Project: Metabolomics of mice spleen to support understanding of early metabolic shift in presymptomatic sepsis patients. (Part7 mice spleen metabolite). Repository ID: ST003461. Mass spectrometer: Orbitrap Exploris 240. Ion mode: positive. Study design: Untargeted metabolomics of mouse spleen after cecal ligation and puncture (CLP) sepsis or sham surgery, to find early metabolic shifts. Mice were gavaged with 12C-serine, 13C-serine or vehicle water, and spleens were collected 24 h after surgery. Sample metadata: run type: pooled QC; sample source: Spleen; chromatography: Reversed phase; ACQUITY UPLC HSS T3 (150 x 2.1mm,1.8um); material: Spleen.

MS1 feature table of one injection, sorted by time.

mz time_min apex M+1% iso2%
259.105 6.20 2.4e6 - -
446.232 6.20 1.8e6 62 -
473.240 6.20 1.3e6 - -
648.025 6.20 9.6e5 86 -
120.081 6.20 8.9e5 - -
185.128 6.20 8.5e5 - -
249.123 6.20 8.4e5 - -
374.721 6.20 7.6e5 51 -
191.118 6.20 6.9e5 - -
973.514 6.20 6.3e5 - -
260.160 6.20 5.8e5 - -
496.288 6.20 4.0e5 - -
497.297 6.20 3.9e5 - -
171.113 6.20 3.1e5 - -
649.346 6.21 1.6e6 104 -
243.134 6.21 1.5e6 - -
316.127 6.21 1.4e6 - -
401.203 6.21 1.3e6 - -
296.158 6.21 1.2e6 - -
450.235 6.21 8.3e5 - -
431.706 6.21 8.0e5 - -
402.235 6.21 7.7e5 - -
282.142 6.21 3.8e5 - -
818.111 6.21 3.6e5 - -
444.318 6.21 3.3e5 - -
430.303 6.21 2.9e5 - -
265.122 6.22 2.5e6 - -
501.972 6.22 2.2e6 90 -
800.931 6.22 2.1e6 73 -
534.290 6.22 2.0e6 84 -
599.390 6.22 1.6e6 31 -
379.877 6.22 1.6e6 83 -
261.144 6.22 1.0e6 - -
752.454 6.22 1.0e6 90 -
168.099 6.22 9.2e5 - -
300.700 6.22 7.1e5 - -
394.197 6.22 6.2e5 - -
580.303 6.22 5.8e5 - -
472.324 6.22 5.8e5 - -
572.312 6.22 4.8e5 - -
143.082 6.22 4.6e5 - -
424.217 6.22 4.5e5 - -
596.272 6.22 4.3e5 - -
701.384 6.22 3.7e5 - -
526.287 6.22 3.2e5 - -
304.187 6.23 9.4e5 - -
308.197 6.23 8.2e5 - -
561.788 6.23 4.9e5 80 -
669.304 6.23 4.3e5 - -
326.169 6.23 4.1e5 - -
215.139 6.23 3.3e5 - -
332.182 6.23 2.6e5 - -
763.082 6.24 1.5e6 116 -
507.724 6.24 1.2e6 45 -
572.813 6.24 1.1e6 - -
572.563 6.24 8.4e5 - -
792.405 6.24 5.9e5 37 -
389.239 6.24 5.8e5 - -
867.099 6.24 4.5e5 - -
722.158 6.24 4.4e5 - -
725.663 6.24 4.3e5 - -
398.239 6.24 4.2e5 - -
647.396 6.24 3.8e5 - -
573.315 6.24 3.3e5 - -
346.137 6.24 2.7e5 - -
263.142 6.25 2.5e6 - -
553.822 6.25 2.0e6 - -
500.356 6.25 1.8e6 26 -
553.572 6.25 1.7e6 83 -
314.207 6.25 1.2e6 - -
485.772 6.25 1.1e6 55 -
332.218 6.25 8.9e5 - -
607.078 6.25 7.5e5 - -
650.362 6.25 7.2e5 121 -
606.827 6.25 6.7e5 81 -
554.323 6.25 6.4e5 - -
278.197 6.25 5.4e5 - -
722.412 6.25 5.1e5 - -
725.915 6.25 3.9e5 - -
866.897 6.25 3.1e5 - -
652.747 6.25 2.9e5 - -
809.101 6.25 2.9e5 - -
261.127 6.26 1.9e6 - -
625.788 6.26 9.0e5 73 -
343.198 6.26 8.5e5 18 -
641.756 6.26 7.6e5 86 -
185.128 6.26 7.4e5 - -
391.197 6.26 7.0e5 - -
494.798 6.26 6.3e5 - -
239.137 6.26 6.2e5 - -
525.305 6.26 5.6e5 - -
417.527 6.26 4.8e5 - -
593.338 6.26 4.8e5 - -
416.756 6.26 4.5e5 - -
384.771 6.26 4.3e5 - -
371.229 6.26 3.9e5 - -
317.111 6.26 3.6e5 - -
365.180 6.26 3.3e5 - -
492.779 6.27 2.7e6 54 -
484.760 6.27 1.7e6 44 -
